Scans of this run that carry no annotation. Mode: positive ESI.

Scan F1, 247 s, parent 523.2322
1) 189.1611 -- 5
2) 256.1086 -- 4
3) 347.2808 -- 5
4) 348.1645 -- 5
5) 349.3615 -- 4
6) 359.1967 -- 8
7) 393.3211 -- 5
8) 425.4178 -- 4
9) 438.0065 -- 6
10) 463.0545 -- 5
11) 464.2061 -- 6
12) 465.1841 -- 100
13) 481.8714 -- 7
14) 485.1481 -- 5
15) 500.4855 -- 4
16) 504.2358 -- 18
17) 505.3788 -- 25
18) 506.3634 -- 4

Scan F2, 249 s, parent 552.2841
1) 191.2327 -- 4
2) 239.1064 -- 4
3) 308.3267 -- 5
4) 327.1838 -- 10
5) 357.2081 -- 5
6) 409.3136 -- 5
7) 465.1190 -- 100
8) 468.0430 -- 4
9) 470.0871 -- 5
10) 492.2104 -- 8
11) 494.2072 -- 11
12) 510.3978 -- 6
13) 515.7361 -- 4
14) 518.9155 -- 4
15) 524.8875 -- 7
16) 533.3922 -- 20
17) 534.3152 -- 12
18) 535.1779 -- 7

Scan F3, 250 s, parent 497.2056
1) 196.9937 -- 12
2) 245.0960 -- 2
3) 301.0914 -- 3
4) 371.2296 -- 2
5) 401.1466 -- 47
6) 409.0930 -- 1
7) 418.0492 -- 2
8) 419.1460 -- 100
9) 439.2020 -- 3
10) 440.1183 -- 6
11) 441.1136 -- 8
12) 447.1002 -- 22
13) 465.0939 -- 53
14) 466.1879 -- 2
15) 479.1136 -- 28

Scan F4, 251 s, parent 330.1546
1) 145.0377 -- 7
2) 186.0315 -- 27
3) 187.2246 -- 6
4) 207.0415 -- 100
5) 231.1145 -- 5
6) 252.9820 -- 4
7) 257.1212 -- 7
8) 258.2345 -- 6
9) 268.2802 -- 20
10) 269.3258 -- 5
11) 270.1518 -- 6
12) 271.0991 -- 5
13) 272.0168 -- 10
14) 284.1549 -- 4
15) 302.8123 -- 6
16) 311.2376 -- 11
17) 312.2448 -- 10
18) 313.1784 -- 38

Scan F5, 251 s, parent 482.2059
1) 111.1384 -- 44
2) 114.9299 -- 48
3) 120.9971 -- 46
4) 123.1304 -- 45
5) 172.7868 -- 51
6) 174.1007 -- 38
7) 298.0908 -- 45
8) 318.8932 -- 44
9) 322.8159 -- 53
10) 339.2493 -- 90
11) 356.9028 -- 61
12) 391.7747 -- 44
13) 459.6917 -- 46
14) 465.1696 -- 100
15) 482.2046 -- 69

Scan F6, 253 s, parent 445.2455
1) 138.9927 -- 12
2) 162.0231 -- 4
3) 179.0352 -- 23
4) 195.0106 -- 4
5) 206.2592 -- 5
6) 267.9710 -- 5
7) 290.8504 -- 5
8) 300.1445 -- 12
9) 316.8584 -- 31
10) 326.8549 -- 15
11) 356.9007 -- 66
12) 375.7431 -- 6
13) 376.9037 -- 4
14) 387.7789 -- 10
15) 405.7903 -- 100
16) 415.7871 -- 44
17) 427.3188 -- 5
18) 445.2438 -- 50

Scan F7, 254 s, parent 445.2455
1) 271.1660 -- 7
2) 273.1065 -- 6
3) 301.2117 -- 7
4) 311.2088 -- 11
5) 326.2901 -- 6
6) 331.1898 -- 6
7) 333.1472 -- 10
8) 339.0456 -- 6
9) 381.2861 -- 6
10) 385.2001 -- 14
11) 387.2423 -- 6
12) 391.2965 -- 6
13) 399.3307 -- 5
14) 403.9662 -- 11
15) 409.2253 -- 34
16) 427.2404 -- 100
17) 428.2172 -- 10
18) 429.0959 -- 81

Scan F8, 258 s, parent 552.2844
1) 240.2658 -- 3
2) 327.1860 -- 3
3) 361.3295 -- 7
4) 379.3437 -- 2
5) 409.0511 -- 3
6) 464.0195 -- 4
7) 465.1348 -- 100
8) 466.1209 -- 3
9) 475.1576 -- 4
10) 494.0638 -- 3
11) 508.1182 -- 2
12) 516.6973 -- 3
13) 524.9850 -- 3
14) 532.4756 -- 2
15) 533.4018 -- 12
16) 534.3278 -- 11
17) 535.3114 -- 4
18) 540.9750 -- 2

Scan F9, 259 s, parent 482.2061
1) 136.1200 -- 15
2) 181.9535 -- 13
3) 194.0428 -- 14
4) 210.9290 -- 13
5) 218.0556 -- 14
6) 245.0945 -- 16
7) 339.2484 -- 18
8) 377.8542 -- 14
9) 409.1180 -- 100
10) 413.9662 -- 18
11) 416.1158 -- 13
12) 465.1770 -- 63

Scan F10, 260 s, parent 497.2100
1) 97.0046 -- 18
2) 149.0362 -- 6
3) 167.0466 -- 9
4) 189.0312 -- 20
5) 195.0419 -- 6
6) 197.0573 -- 53
7) 241.0626 -- 14
8) 245.0938 -- 100
9) 301.1562 -- 38
10) 314.1233 -- 8
11) 370.1856 -- 14
12) 371.1885 -- 5
13) 391.1066 -- 6
14) 401.2088 -- 56
15) 419.2193 -- 16
16) 440.1316 -- 19
17) 441.1338 -- 8
18) 447.1696 -- 12

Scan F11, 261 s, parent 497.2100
1) 197.0393 -- 11
2) 245.1417 -- 2
3) 301.1718 -- 3
4) 370.2143 -- 2
5) 371.1905 -- 3
6) 401.2056 -- 43
7) 409.1889 -- 2
8) 419.1914 -- 100
9) 439.1424 -- 4
10) 440.1408 -- 22
11) 441.1507 -- 13
12) 447.1620 -- 24
13) 465.1688 -- 54
14) 466.2050 -- 3
15) 479.1855 -- 25

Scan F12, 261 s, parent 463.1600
1) 147.1169 -- 1
2) 177.0310 -- 1
3) 275.0081 -- 13
4) 351.0394 -- 20
5) 407.1021 -- 100
6) 463.1646 -- 29

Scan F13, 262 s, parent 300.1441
1) 99.0305 -- 10
2) 105.1015 -- 9
3) 123.0431 -- 8
4) 171.0605 -- 13
5) 197.1780 -- 8
6) 209.0643 -- 9
7) 211.2649 -- 8
8) 214.8829 -- 14
9) 224.0716 -- 8
10) 232.0242 -- 9
11) 234.2615 -- 12
12) 242.1278 -- 15
13) 244.0398 -- 9
14) 254.2926 -- 17
15) 256.1688 -- 12
16) 272.2264 -- 11
17) 282.1448 -- 100
18) 283.1314 -- 98

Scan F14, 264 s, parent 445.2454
1) 130.9406 -- 26
2) 147.0853 -- 14
3) 217.1705 -- 8
4) 231.1932 -- 17
5) 237.1761 -- 18
6) 275.0470 -- 12
7) 283.1743 -- 9
8) 295.2036 -- 26
9) 296.2603 -- 8
10) 360.8630 -- 7
11) 368.3311 -- 16
12) 409.3498 -- 22
13) 410.2982 -- 7
14) 417.3775 -- 15
15) 427.0762 -- 100
16) 428.1770 -- 41
17) 429.1270 -- 88
18) 436.9123 -- 27

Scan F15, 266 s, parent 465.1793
1) 331.0907 -- 4
2) 369.2032 -- 1
3) 377.0385 -- 3
4) 387.1316 -- 64
5) 408.1281 -- 2
6) 409.0511 -- 35
7) 433.0804 -- 100

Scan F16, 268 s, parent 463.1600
1) 275.0078 -- 10
2) 351.0391 -- 16
3) 407.1019 -- 100
4) 463.1642 -- 32

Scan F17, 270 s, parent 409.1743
1) 123.1671 -- 5
2) 144.0262 -- 4
3) 147.0974 -- 4
4) 164.9829 -- 10
5) 188.9946 -- 5
6) 245.1021 -- 15
7) 295.2479 -- 4
8) 309.2557 -- 5
9) 331.1061 -- 61
10) 351.2167 -- 8
11) 352.0006 -- 12
12) 353.0240 -- 30
13) 373.2296 -- 8
14) 374.2574 -- 5
15) 377.0058 -- 100
16) 390.3119 -- 18
17) 391.3074 -- 53
18) 392.3700 -- 9

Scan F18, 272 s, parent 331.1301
1) 82.9729 -- 10
2) 99.0314 -- 1
3) 101.0631 -- 4
4) 174.9727 -- 65
5) 181.0636 -- 6
6) 186.1502 -- 2
7) 207.2581 -- 2
8) 208.0894 -- 1
9) 227.1622 -- 8
10) 231.0398 -- 40
11) 245.2217 -- 1
12) 275.0568 -- 100
13) 301.1580 -- 2
14) 313.2518 -- 8

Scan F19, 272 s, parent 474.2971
1) 211.1665 -- 2
2) 234.1017 -- 4
3) 251.2005 -- 2
4) 313.3299 -- 2
5) 331.1448 -- 3
6) 345.0328 -- 3
7) 355.3103 -- 2
8) 361.3671 -- 2
9) 387.1721 -- 100
10) 414.2657 -- 3
11) 417.3016 -- 2
12) 418.2889 -- 2
13) 437.2650 -- 10
14) 438.3844 -- 5
15) 455.4027 -- 14
16) 456.3622 -- 12
17) 457.2671 -- 7
18) 465.8592 -- 3

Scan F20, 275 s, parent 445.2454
1) 253.1094 -- 6
2) 273.1163 -- 17
3) 301.1826 -- 7
4) 313.3237 -- 6
5) 315.2006 -- 2
6) 335.3252 -- 17
7) 340.9999 -- 8
8) 357.0797 -- 8
9) 371.1677 -- 11
10) 381.7161 -- 6
11) 385.4763 -- 16
12) 409.3869 -- 29
13) 410.3280 -- 12
14) 427.3021 -- 100
15) 429.1183 -- 32

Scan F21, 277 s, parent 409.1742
1) 109.0954 -- 9
2) 149.0839 -- 9
3) 203.0818 -- 7
4) 215.1770 -- 13
5) 237.1309 -- 9
6) 239.1390 -- 11
7) 293.2142 -- 20
8) 309.1811 -- 9
9) 346.2545 -- 12
10) 349.2391 -- 9
11) 351.1624 -- 10
12) 354.2492 -- 9
13) 365.4366 -- 24
14) 373.2708 -- 19
15) 379.0783 -- 10
16) 390.2648 -- 27
17) 391.2021 -- 100
18) 392.0143 -- 17

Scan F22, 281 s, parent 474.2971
1) 183.9734 -- 4
2) 231.0525 -- 4
3) 251.1907 -- 5
4) 301.1557 -- 4
5) 331.1479 -- 14
6) 338.9305 -- 4
7) 359.8410 -- 5
8) 387.2946 -- 100
9) 413.3954 -- 23
10) 427.4839 -- 7
11) 428.3881 -- 4
12) 433.0950 -- 8
13) 437.3570 -- 24
14) 438.3679 -- 15
15) 455.2709 -- 25
16) 456.2884 -- 36
17) 457.2515 -- 21
18) 465.7841 -- 7

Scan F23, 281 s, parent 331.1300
1) 83.1065 -- 6
2) 101.1159 -- 2
3) 174.9089 -- 54
4) 180.9788 -- 5
5) 186.0691 -- 2
6) 198.1935 -- 1
7) 208.1876 -- 2
8) 227.0956 -- 10
9) 230.9839 -- 32
10) 243.0793 -- 2
11) 245.0486 -- 1
12) 270.2459 -- 2
13) 271.1842 -- 1
14) 274.9872 -- 100
15) 285.2049 -- 1
16) 301.1444 -- 3
17) 313.2156 -- 6
18) 314.2070 -- 3

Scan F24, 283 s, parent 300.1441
1) 90.0219 -- 8
2) 113.9389 -- 7
3) 132.0231 -- 14
4) 138.9613 -- 7
5) 153.9644 -- 17
6) 156.1744 -- 7
7) 167.9952 -- 10
8) 172.1299 -- 10
9) 193.0914 -- 25
10) 224.0146 -- 9
11) 240.1204 -- 14
12) 240.9522 -- 10
13) 257.7672 -- 17
14) 259.0727 -- 10
15) 264.1096 -- 15
16) 268.1013 -- 14
17) 282.2249 -- 63
18) 283.1313 -- 100

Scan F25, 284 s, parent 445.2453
1) 179.0632 -- 13
2) 216.8910 -- 6
3) 239.1718 -- 10
4) 255.1774 -- 7
5) 315.2452 -- 15
6) 333.1123 -- 17
7) 341.1828 -- 12
8) 383.4366 -- 7
9) 385.4665 -- 14
10) 387.2998 -- 11
11) 389.2256 -- 16
12) 403.8694 -- 22
13) 409.2858 -- 28
14) 422.3367 -- 9
15) 427.1637 -- 100
16) 428.1959 -- 10
17) 429.1501 -- 50
18) 436.7462 -- 9

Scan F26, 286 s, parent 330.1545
1) 185.9733 -- 15
2) 207.0569 -- 100
3) 214.1667 -- 6
4) 253.0430 -- 5
5) 253.9959 -- 6
6) 255.1106 -- 6
7) 258.0507 -- 6
8) 268.2430 -- 35
9) 269.3043 -- 15
10) 275.0429 -- 9
11) 289.8846 -- 8
12) 294.8469 -- 10
13) 302.1506 -- 5
14) 302.9349 -- 7
15) 311.2270 -- 8
16) 312.2666 -- 12
17) 313.1910 -- 24
18) 320.9140 -- 6

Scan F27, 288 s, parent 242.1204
1) 97.1198 -- 11
2) 100.1249 -- 11
3) 106.0350 -- 5
4) 112.1040 -- 5
5) 119.9328 -- 12
6) 153.1913 -- 25
7) 153.9333 -- 19
8) 164.0695 -- 14
9) 182.0577 -- 39
10) 188.1636 -- 9
11) 189.0985 -- 20
12) 196.2168 -- 36
13) 199.7603 -- 29
14) 201.0103 -- 26
15) 204.9923 -- 8
16) 210.2296 -- 15
17) 224.0545 -- 100
18) 225.1841 -- 57

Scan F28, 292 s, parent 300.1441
1) 120.0851 -- 9
2) 127.9323 -- 7
3) 142.1038 -- 6
4) 168.0770 -- 12
5) 173.0059 -- 5
6) 180.1056 -- 12
7) 199.2486 -- 6
8) 240.0864 -- 8
9) 251.0478 -- 5
10) 254.2664 -- 8
11) 258.1207 -- 10
12) 258.9151 -- 5
13) 264.1854 -- 12
14) 268.2909 -- 10
15) 281.3405 -- 11
16) 282.1237 -- 18
17) 283.1531 -- 100
18) 284.0605 -- 9

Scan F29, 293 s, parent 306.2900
1) 120.9821 -- 4
2) 138.9929 -- 10
3) 148.9885 -- 3
4) 247.9783 -- 1
5) 265.9909 -- 2
6) 306.2905 -- 100

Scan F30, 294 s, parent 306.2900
1) 97.0375 -- 8
2) 172.1936 -- 7
3) 207.2385 -- 20
4) 220.8381 -- 22
5) 228.1917 -- 7
6) 243.0662 -- 19
7) 243.9359 -- 11
8) 246.2044 -- 8
9) 247.8851 -- 24
10) 261.9855 -- 15
11) 263.0243 -- 9
12) 267.9683 -- 11
13) 270.0318 -- 29
14) 271.2761 -- 10
15) 274.2775 -- 7
16) 278.8521 -- 100
17) 288.0006 -- 52
18) 289.2448 -- 56

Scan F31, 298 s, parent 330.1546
1) 112.9719 -- 3
2) 123.9549 -- 5
3) 137.1264 -- 3
4) 145.0207 -- 10
5) 185.9775 -- 28
6) 207.0560 -- 100
7) 257.9692 -- 5
8) 268.1818 -- 34
9) 269.1358 -- 14
10) 269.9779 -- 3
11) 271.2636 -- 6
12) 272.1720 -- 6
13) 285.0872 -- 5
14) 302.8102 -- 14
15) 311.1654 -- 14
16) 312.2109 -- 11
17) 313.2113 -- 14
18) 320.7236 -- 7

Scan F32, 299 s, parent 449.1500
1) 147.1168 -- 4
2) 179.0353 -- 3
3) 181.0336 -- 3
4) 260.9924 -- 37
5) 318.8563 -- 3
6) 320.8539 -- 3
7) 337.0238 -- 32
8) 358.8988 -- 10
9) 359.9015 -- 2
10) 360.8972 -- 10
11) 391.7738 -- 2
12) 393.0864 -- 94
13) 408.7900 -- 4
14) 409.7870 -- 27
15) 413.3411 -- 3
16) 419.7827 -- 14
17) 431.3511 -- 5
18) 449.1480 -- 100

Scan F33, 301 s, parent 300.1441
1) 83.0472 -- 5
2) 105.9225 -- 13
3) 112.1071 -- 5
4) 114.1057 -- 5
5) 137.0461 -- 12
6) 168.1862 -- 9
7) 174.1043 -- 8
8) 196.1700 -- 13
9) 209.1335 -- 12
10) 237.0551 -- 5
11) 240.0879 -- 21
12) 258.1614 -- 7
13) 265.3250 -- 7
14) 276.8252 -- 6
15) 281.2397 -- 8
16) 282.2039 -- 100
17) 283.2310 -- 39
18) 284.1651 -- 12

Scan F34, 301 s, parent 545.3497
1) 96.0805 -- 100
2) 97.0838 -- 31
3) 183.1646 -- 2
4) 189.0187 -- 5
5) 227.9256 -- 20
6) 237.9230 -- 8
7) 259.8690 -- 2
8) 260.8275 -- 3
9) 277.9524 -- 18
10) 293.2383 -- 3
11) 353.2119 -- 3
12) 371.1622 -- 5
13) 396.7689 -- 3
14) 405.7922 -- 5
15) 442.3711 -- 3
16) 455.8080 -- 4
17) 494.7310 -- 4

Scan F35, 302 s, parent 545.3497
1) 267.1289 -- 24
2) 347.0822 -- 19
3) 393.1996 -- 21
4) 394.2702 -- 22
5) 449.1944 -- 22
6) 450.1920 -- 35
7) 451.2245 -- 27
8) 459.7102 -- 19
9) 485.1311 -- 58
10) 486.5495 -- 24
11) 504.1254 -- 20
12) 509.3624 -- 29
13) 518.0100 -- 29
14) 518.9166 -- 33
15) 522.0198 -- 24
16) 526.6827 -- 32
17) 527.3269 -- 100
18) 528.2563 -- 33

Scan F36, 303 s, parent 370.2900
1) 84.9509 -- 14
2) 95.0815 -- 2
3) 120.9684 -- 2
4) 135.0281 -- 3
5) 149.0463 -- 2
6) 157.0317 -- 4
7) 185.0179 -- 1
8) 191.1082 -- 12
9) 209.1169 -- 21
10) 227.2460 -- 2
11) 241.2227 -- 4
12) 247.2482 -- 2
13) 255.0827 -- 4
14) 269.1141 -- 2
15) 310.0477 -- 2
16) 311.1800 -- 100
17) 352.1371 -- 4
18) 353.1463 -- 3

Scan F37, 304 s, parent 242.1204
1) 106.0540 -- 17
2) 123.9990 -- 8
3) 139.0694 -- 10
4) 162.9625 -- 10
5) 171.1768 -- 12
6) 181.1166 -- 17
7) 182.1378 -- 50
8) 182.9855 -- 8
9) 197.0564 -- 8
10) 198.0684 -- 9
11) 199.9524 -- 23
12) 200.9519 -- 25
13) 209.9875 -- 22
14) 213.1504 -- 16
15) 214.2268 -- 27
16) 223.0257 -- 11
17) 224.1506 -- 100
18) 225.1276 -- 63

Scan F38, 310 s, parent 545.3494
1) 277.9513 -- 7
2) 301.7245 -- 7
3) 410.1325 -- 6
4) 419.8895 -- 7
5) 452.2881 -- 12
6) 460.9507 -- 7
7) 479.2654 -- 8
8) 485.1021 -- 19
9) 486.0786 -- 21
10) 487.2639 -- 26
11) 489.0828 -- 7
12) 509.3970 -- 6
13) 515.1813 -- 10
14) 517.8531 -- 13
15) 518.7423 -- 8
16) 526.1807 -- 10
17) 527.3718 -- 100
18) 528.3057 -- 10

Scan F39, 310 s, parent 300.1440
1) 100.0460 -- 8
2) 155.0042 -- 8
3) 168.0223 -- 28
4) 175.9647 -- 10
5) 198.9950 -- 23
6) 200.1164 -- 26
7) 226.2078 -- 14
8) 229.2677 -- 10
9) 239.1912 -- 9
10) 240.0974 -- 14
11) 240.9004 -- 7
12) 242.0584 -- 20
13) 243.1893 -- 8
14) 254.3051 -- 5
15) 269.0834 -- 15
16) 282.0996 -- 100
17) 283.1397 -- 75
18) 284.0026 -- 27

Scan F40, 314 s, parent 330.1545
1) 145.0903 -- 11
2) 169.1131 -- 5
3) 186.0136 -- 34
4) 207.0467 -- 100
5) 255.9785 -- 5
6) 258.1699 -- 14
7) 268.3216 -- 44
8) 269.2325 -- 17
9) 270.0824 -- 6
10) 271.1613 -- 5
11) 272.1238 -- 5
12) 288.9720 -- 5
13) 295.1107 -- 6
14) 302.9083 -- 13
15) 311.1248 -- 20
16) 312.1874 -- 26
17) 313.0863 -- 17
18) 320.7819 -- 9

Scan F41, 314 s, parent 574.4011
1) 138.9932 -- 9
2) 306.0331 -- 10
3) 316.8585 -- 10
4) 318.8565 -- 25
5) 326.8568 -- 5
6) 328.8528 -- 9
7) 367.7463 -- 5
8) 377.7430 -- 6
9) 389.7772 -- 10
10) 405.7919 -- 10
11) 407.7888 -- 100
12) 415.7897 -- 4
13) 417.7849 -- 50
14) 483.8983 -- 7
15) 485.8993 -- 18
16) 498.7651 -- 5
17) 516.7733 -- 8
18) 534.7886 -- 11

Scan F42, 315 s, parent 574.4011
1) 438.9974 -- 11
2) 475.3333 -- 9
3) 487.3672 -- 18
4) 489.1481 -- 20
5) 498.9061 -- 9
6) 513.6644 -- 17
7) 514.4854 -- 14
8) 530.1933 -- 9
9) 533.0693 -- 16
10) 534.9449 -- 8
11) 538.2907 -- 14
12) 539.3594 -- 16
13) 542.5160 -- 13
14) 547.0837 -- 11
15) 555.3832 -- 52
16) 556.4126 -- 100
17) 557.3428 -- 48
18) 565.6133 -- 9

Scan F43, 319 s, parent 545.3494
1) 221.2497 -- 11
2) 271.1789 -- 13
3) 300.1664 -- 10
4) 355.2510 -- 16
5) 379.3005 -- 10
6) 451.0062 -- 11
7) 456.1182 -- 11
8) 460.2903 -- 12
9) 461.3167 -- 10
10) 465.2695 -- 13
11) 485.0780 -- 18
12) 487.2072 -- 47
13) 501.3663 -- 16
14) 503.3306 -- 13
15) 509.4492 -- 16
16) 518.8937 -- 15
17) 527.3395 -- 100
18) 528.2946 -- 20

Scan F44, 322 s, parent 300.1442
1) 89.0329 -- 8
2) 97.0320 -- 9
3) 114.1012 -- 14
4) 167.9950 -- 21
5) 180.0008 -- 9
6) 191.1317 -- 8
7) 197.0558 -- 7
8) 214.9561 -- 13
9) 223.0882 -- 7
10) 240.2955 -- 14
11) 241.0242 -- 12
12) 244.2680 -- 22
13) 254.2104 -- 31
14) 258.0511 -- 16
15) 265.1903 -- 11
16) 268.1476 -- 8
17) 283.1497 -- 100
18) 284.0642 -- 15

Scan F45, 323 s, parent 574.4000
1) 138.9926 -- 4
2) 306.0331 -- 11
3) 308.0316 -- 5
4) 316.8569 -- 3
5) 318.8566 -- 11
6) 375.1681 -- 4
7) 389.7784 -- 6
8) 405.7894 -- 10
9) 406.7935 -- 7
10) 407.7887 -- 100
11) 415.7884 -- 5
12) 417.7849 -- 51
13) 455.1819 -- 4
14) 483.8984 -- 7
15) 485.8964 -- 20
16) 498.7740 -- 5
17) 516.7738 -- 8
18) 534.7887 -- 18

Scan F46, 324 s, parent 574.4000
1) 417.3728 -- 9
2) 444.8564 -- 8
3) 455.3249 -- 8
4) 459.5291 -- 9
5) 487.4210 -- 7
6) 512.3560 -- 7
7) 514.3690 -- 11
8) 516.2031 -- 9
9) 519.8265 -- 9
10) 537.6701 -- 11
11) 538.4724 -- 21
12) 539.4534 -- 11
13) 547.0301 -- 22
14) 547.8442 -- 10
15) 555.4716 -- 52
16) 556.4391 -- 100
17) 557.3384 -- 53
18) 565.4351 -- 10

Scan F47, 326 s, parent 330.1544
1) 145.0464 -- 12
2) 165.1253 -- 5
3) 186.0807 -- 56
4) 187.1126 -- 5
5) 206.2570 -- 6
6) 207.1705 -- 100
7) 237.1285 -- 3
8) 258.1223 -- 8
9) 263.7952 -- 6
10) 268.2552 -- 69
11) 269.2964 -- 15
12) 270.2780 -- 6
13) 272.1987 -- 10
14) 295.2046 -- 4
15) 302.7133 -- 23
16) 312.3191 -- 14
17) 313.2070 -- 28
18) 320.8906 -- 6

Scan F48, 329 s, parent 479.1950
1) 117.0100 -- 3
2) 147.1167 -- 3
3) 149.0363 -- 4
4) 179.0467 -- 7
5) 181.0261 -- 35
6) 189.0306 -- 2
7) 193.0622 -- 4
8) 239.9077 -- 4
9) 245.0943 -- 4
10) 343.1310 -- 3
11) 369.1823 -- 100
12) 383.1972 -- 3
13) 391.1067 -- 3
14) 409.7870 -- 5
15) 419.7860 -- 2
16) 423.1329 -- 5
17) 447.1690 -- 20
18) 479.1890 -- 18

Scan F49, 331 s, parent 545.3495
1) 122.9835 -- 10
2) 137.0951 -- 11
3) 149.9961 -- 12
4) 181.0828 -- 16
5) 415.3266 -- 12
6) 427.1548 -- 9
7) 429.5095 -- 17
8) 449.1544 -- 10
9) 457.2011 -- 12
10) 458.1695 -- 17
11) 459.3442 -- 10
12) 460.1942 -- 9
13) 485.6545 -- 11
14) 487.1969 -- 16
15) 507.2219 -- 10
16) 527.3623 -- 100
17) 528.4092 -- 25
18) 535.6646 -- 11

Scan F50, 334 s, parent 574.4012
1) 120.9818 -- 9
2) 138.9928 -- 11
3) 167.8766 -- 5
4) 195.1121 -- 7
5) 201.8475 -- 6
6) 220.8948 -- 5
7) 282.7122 -- 5
8) 306.0305 -- 8
9) 316.8577 -- 17
10) 318.8568 -- 28
11) 375.1699 -- 13
12) 383.4019 -- 7
13) 389.7776 -- 6
14) 407.7888 -- 100
15) 417.7849 -- 43
16) 485.8989 -- 14
17) 516.7670 -- 11
18) 534.7908 -- 16

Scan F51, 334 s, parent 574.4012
1) 317.2673 -- 8
2) 319.1804 -- 13
3) 336.7231 -- 10
4) 487.2359 -- 28
5) 488.5868 -- 14
6) 496.9961 -- 8
7) 511.0346 -- 10
8) 514.7145 -- 10
9) 515.5001 -- 14
10) 519.5298 -- 8
11) 537.8356 -- 21
12) 539.3963 -- 15
13) 541.1809 -- 24
14) 542.5026 -- 13
15) 553.8376 -- 17
16) 555.3524 -- 52
17) 556.3242 -- 100
18) 557.1703 -- 28

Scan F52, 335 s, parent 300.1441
1) 114.0891 -- 13
2) 143.1430 -- 23
3) 167.0683 -- 45
4) 168.0137 -- 18
5) 170.1801 -- 53
6) 204.0066 -- 11
7) 208.9789 -- 14
8) 225.2625 -- 16
9) 237.0684 -- 24
10) 242.1398 -- 16
11) 242.9575 -- 33
12) 254.2671 -- 25
13) 256.2285 -- 19
14) 268.2890 -- 25
15) 272.0567 -- 22
16) 280.0958 -- 25
17) 282.3329 -- 100
18) 283.2030 -- 100

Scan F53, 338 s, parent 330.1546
1) 123.9862 -- 4
2) 145.1606 -- 6
3) 183.0947 -- 5
4) 186.1217 -- 16
5) 207.1192 -- 100
6) 230.1915 -- 5
7) 240.2221 -- 3
8) 258.0437 -- 14
9) 268.3071 -- 79
10) 270.1878 -- 9
11) 272.3173 -- 7
12) 275.0373 -- 4
13) 295.2878 -- 5
14) 302.8419 -- 11
15) 311.3813 -- 9
16) 312.2391 -- 16
17) 313.1879 -- 37
18) 321.0394 -- 5

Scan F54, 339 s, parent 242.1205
1) 109.1325 -- 10
2) 113.1106 -- 6
3) 116.0958 -- 6
4) 121.0156 -- 5
5) 165.0542 -- 11
6) 168.0920 -- 7
7) 180.1734 -- 6
8) 181.9648 -- 100
9) 183.2244 -- 27
10) 189.0335 -- 5
11) 196.2012 -- 17
12) 198.8080 -- 5
13) 201.0724 -- 6
14) 205.2352 -- 5
15) 207.0463 -- 19
16) 214.0464 -- 5
17) 224.2029 -- 82
18) 225.1478 -- 57

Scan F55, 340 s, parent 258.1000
1) 70.9471 -- 16
2) 97.0259 -- 9
3) 112.1085 -- 8
4) 141.1498 -- 9
5) 153.0822 -- 13
6) 175.0114 -- 13
7) 181.0425 -- 18
8) 190.0631 -- 9
9) 198.0992 -- 23
10) 199.0057 -- 31
11) 213.1635 -- 17
12) 214.0960 -- 10
13) 217.1849 -- 8
14) 223.2533 -- 11
15) 238.2533 -- 16
16) 239.0386 -- 16
17) 240.2213 -- 84
18) 241.2376 -- 100

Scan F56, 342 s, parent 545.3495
1) 165.1655 -- 10
2) 184.0587 -- 10
3) 186.1489 -- 7
4) 299.1982 -- 11
5) 327.1997 -- 8
6) 385.2752 -- 9
7) 409.0998 -- 13
8) 413.2806 -- 11
9) 431.2365 -- 8
10) 437.2841 -- 25
11) 455.3593 -- 11
12) 487.3334 -- 10
13) 488.4708 -- 22
14) 501.0824 -- 48
15) 509.3740 -- 15
16) 518.9761 -- 16
17) 526.3708 -- 14
18) 527.3644 -- 100

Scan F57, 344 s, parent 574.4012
1) 125.0802 -- 5
2) 138.9928 -- 10
3) 306.0323 -- 8
4) 308.0319 -- 5
5) 316.8584 -- 8
6) 318.8553 -- 17
7) 328.8495 -- 12
8) 367.7518 -- 5
9) 377.7375 -- 6
10) 405.7939 -- 11
11) 407.7891 -- 100
12) 417.7843 -- 42
13) 431.2274 -- 7
14) 455.1861 -- 7
15) 485.8970 -- 15
16) 534.7812 -- 10
17) 555.3881 -- 5
18) 568.1086 -- 5

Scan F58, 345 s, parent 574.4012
1) 295.1033 -- 12
2) 385.2932 -- 13
3) 460.3055 -- 13
4) 465.1857 -- 11
5) 514.0263 -- 16
6) 515.2041 -- 13
7) 520.3957 -- 22
8) 523.3881 -- 11
9) 537.3817 -- 31
10) 538.3305 -- 15
11) 539.3685 -- 22
12) 541.3186 -- 20
13) 542.4080 -- 23
14) 547.2676 -- 22
15) 555.2558 -- 81
16) 556.2508 -- 100
17) 557.2923 -- 68
18) 574.4092 -- 28

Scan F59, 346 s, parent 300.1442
1) 100.0646 -- 5
2) 166.0613 -- 6
3) 168.0970 -- 8
4) 193.1012 -- 16
5) 199.0149 -- 5
6) 239.2488 -- 18
7) 240.0282 -- 5
8) 240.8632 -- 4
9) 251.0651 -- 4
10) 254.2483 -- 49
11) 256.8806 -- 5
12) 258.0123 -- 5
13) 259.0311 -- 4
14) 264.2664 -- 23
15) 265.3192 -- 25
16) 272.1050 -- 4
17) 282.2030 -- 100
18) 283.1158 -- 87

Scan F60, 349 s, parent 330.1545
1) 124.0325 -- 2
2) 145.0291 -- 6
3) 185.9576 -- 17
4) 187.2175 -- 5
5) 187.9639 -- 3
6) 207.0555 -- 63
7) 252.8826 -- 3
8) 268.1658 -- 40
9) 269.2770 -- 14
10) 270.1196 -- 6
11) 271.1636 -- 5
12) 272.0995 -- 3
13) 285.8163 -- 2
14) 302.7599 -- 6
15) 311.1954 -- 3
16) 312.1557 -- 13
17) 313.2224 -- 100
18) 320.8307 -- 3

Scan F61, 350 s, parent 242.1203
1) 136.0899 -- 5
2) 158.0972 -- 13
3) 167.1963 -- 10
4) 168.1672 -- 9
5) 169.0960 -- 5
6) 175.1425 -- 5
7) 179.9445 -- 6
8) 182.0962 -- 23
9) 184.1549 -- 4
10) 195.9080 -- 6
11) 198.1103 -- 6
12) 200.1268 -- 13
13) 201.0534 -- 12
14) 214.2059 -- 13
15) 215.0806 -- 8
16) 223.0773 -- 12
17) 224.1594 -- 100
18) 225.1610 -- 28

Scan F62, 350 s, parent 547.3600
1) 133.0863 -- 24
2) 138.8202 -- 17
3) 189.0194 -- 36
4) 191.0166 -- 19
5) 227.9251 -- 100
6) 229.9232 -- 54
7) 237.9042 -- 19
8) 237.9239 -- 47
9) 277.9514 -- 85
10) 279.9501 -- 42
11) 284.8720 -- 26
12) 407.7877 -- 46
13) 417.7741 -- 23
14) 455.1874 -- 19
15) 457.8152 -- 29
16) 506.7137 -- 29
17) 511.4159 -- 21
18) 529.4205 -- 32

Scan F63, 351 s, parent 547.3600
1) 278.0398 -- 9
2) 389.3057 -- 8
3) 405.1252 -- 8
4) 417.2998 -- 12
5) 433.4114 -- 9
6) 475.3878 -- 10
7) 487.2447 -- 36
8) 488.2993 -- 15
9) 503.3391 -- 10
10) 506.0495 -- 8
11) 511.4210 -- 17
12) 512.2925 -- 9
13) 515.1089 -- 10
14) 528.5010 -- 21
15) 529.3809 -- 93
16) 530.3183 -- 100
17) 538.2447 -- 23
18) 538.8897 -- 8

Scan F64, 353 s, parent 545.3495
1) 155.0603 -- 16
2) 186.1949 -- 21
3) 266.2499 -- 13
4) 281.2748 -- 5
5) 323.2529 -- 5
6) 375.8329 -- 5
7) 417.0011 -- 6
8) 425.2810 -- 4
9) 429.4018 -- 9
10) 459.3424 -- 14
11) 461.1771 -- 7
12) 478.3097 -- 9
13) 482.2650 -- 9
14) 509.3500 -- 6
15) 510.3821 -- 7
16) 519.2054 -- 18
17) 526.3931 -- 61
18) 527.3563 -- 100

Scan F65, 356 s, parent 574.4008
1) 177.0166 -- 12
2) 295.2542 -- 12
3) 389.7378 -- 14
4) 401.4155 -- 12
5) 402.9300 -- 17
6) 421.3233 -- 12
7) 447.3025 -- 13
8) 451.2771 -- 10
9) 452.5408 -- 11
10) 454.0633 -- 11
11) 487.2860 -- 40
12) 516.3671 -- 11
13) 532.2560 -- 20
14) 538.7050 -- 18
15) 547.7460 -- 17
16) 555.3869 -- 65
17) 556.4360 -- 100
18) 557.4304 -- 29

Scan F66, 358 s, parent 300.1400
1) 89.9987 -- 6
2) 130.1059 -- 12
3) 143.0598 -- 15
4) 187.1680 -- 5
5) 191.9202 -- 8
6) 198.9191 -- 100
7) 199.9219 -- 89
8) 223.2597 -- 21
9) 225.1284 -- 38
10) 228.2755 -- 6
11) 240.9532 -- 13
12) 242.1938 -- 7
13) 254.2682 -- 14
14) 258.2274 -- 8
15) 281.2567 -- 6
16) 282.1899 -- 84
17) 283.2491 -- 85
18) 283.9822 -- 17

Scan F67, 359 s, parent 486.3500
1) 213.1376 -- 3
2) 238.1995 -- 2
3) 255.1902 -- 3
4) 263.2543 -- 5
5) 301.1495 -- 6
6) 363.1540 -- 2
7) 371.4563 -- 2
8) 399.2815 -- 100
9) 425.8401 -- 8
10) 429.2279 -- 11
11) 431.2195 -- 9
12) 442.1698 -- 7
13) 444.1833 -- 6
14) 449.8672 -- 2
15) 451.3720 -- 6
16) 458.9801 -- 3
17) 467.2184 -- 4
18) 469.4245 -- 22

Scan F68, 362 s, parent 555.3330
1) 219.1239 -- 8
2) 237.1233 -- 7
3) 251.0042 -- 12
4) 257.2313 -- 12
5) 281.2225 -- 7
6) 413.2477 -- 8
7) 419.3928 -- 8
8) 423.2177 -- 9
9) 481.1951 -- 15
10) 487.3255 -- 16
11) 495.2173 -- 13
12) 497.2419 -- 12
13) 519.4335 -- 24
14) 520.3060 -- 9
15) 536.3837 -- 25
16) 537.3512 -- 100
17) 538.3358 -- 48
18) 546.9706 -- 13

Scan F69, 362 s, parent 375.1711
1) 263.0469 -- 42
2) 319.1093 -- 100
3) 375.1723 -- 63

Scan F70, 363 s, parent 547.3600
1) 246.1734 -- 5
2) 343.2065 -- 12
3) 357.2452 -- 5
4) 359.0713 -- 7
5) 389.2908 -- 5
6) 415.2303 -- 7
7) 431.1849 -- 10
8) 452.9303 -- 6
9) 487.0909 -- 56
10) 488.1828 -- 29
11) 489.0470 -- 9
12) 501.3068 -- 8
13) 503.3896 -- 7
14) 511.3437 -- 25
15) 528.3897 -- 14
16) 529.3342 -- 100
17) 530.3464 -- 45
18) 538.6052 -- 6

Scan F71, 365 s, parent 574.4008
1) 265.0952 -- 9
2) 292.0686 -- 9
3) 319.2217 -- 13
4) 336.2386 -- 8
5) 363.0948 -- 9
6) 407.7362 -- 8
7) 431.3835 -- 14
8) 455.2394 -- 24
9) 456.2269 -- 11
10) 487.2863 -- 59
11) 498.7097 -- 13
12) 514.4482 -- 36
13) 520.4901 -- 9
14) 537.3904 -- 10
15) 538.4670 -- 23
16) 555.4606 -- 53
17) 556.4791 -- 100
18) 557.2229 -- 31

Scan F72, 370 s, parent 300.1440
1) 118.1118 -- 4
2) 123.9231 -- 8
3) 127.9827 -- 7
4) 156.1543 -- 5
5) 164.0993 -- 8
6) 168.0114 -- 26
7) 170.8706 -- 5
8) 173.0355 -- 7
9) 194.1511 -- 7
10) 197.1018 -- 8
11) 200.0163 -- 4
12) 240.1028 -- 15
13) 241.2206 -- 7
14) 258.9402 -- 16
15) 265.2891 -- 7
16) 282.3149 -- 23
17) 283.1560 -- 100
18) 284.1010 -- 24

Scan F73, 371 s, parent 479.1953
1) 178.9874 -- 2
2) 193.0676 -- 3
3) 283.1563 -- 2
4) 339.1349 -- 17
5) 367.0862 -- 4
6) 369.2730 -- 8
7) 391.1326 -- 3
8) 419.3564 -- 2
9) 421.3936 -- 1
10) 423.1021 -- 100
11) 424.1397 -- 5
12) 442.3851 -- 2
13) 443.4624 -- 2
14) 447.1440 -- 22
15) 449.1879 -- 2
16) 460.3440 -- 7
17) 461.2994 -- 10
18) 462.3252 -- 1

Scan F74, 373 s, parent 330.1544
1) 124.0561 -- 7
2) 144.9436 -- 7
3) 186.0070 -- 24
4) 207.1006 -- 100
5) 254.0712 -- 5
6) 258.1267 -- 7
7) 268.2379 -- 71
8) 269.2404 -- 27
9) 270.1015 -- 6
10) 271.2534 -- 5
11) 272.2442 -- 7
12) 274.1525 -- 5
13) 283.2385 -- 7
14) 295.2563 -- 6
15) 302.6846 -- 8
16) 311.3121 -- 13
17) 312.1872 -- 24
18) 313.1492 -- 46

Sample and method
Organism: Homo sapiens
Instrument: LTQ Velos ETD
Study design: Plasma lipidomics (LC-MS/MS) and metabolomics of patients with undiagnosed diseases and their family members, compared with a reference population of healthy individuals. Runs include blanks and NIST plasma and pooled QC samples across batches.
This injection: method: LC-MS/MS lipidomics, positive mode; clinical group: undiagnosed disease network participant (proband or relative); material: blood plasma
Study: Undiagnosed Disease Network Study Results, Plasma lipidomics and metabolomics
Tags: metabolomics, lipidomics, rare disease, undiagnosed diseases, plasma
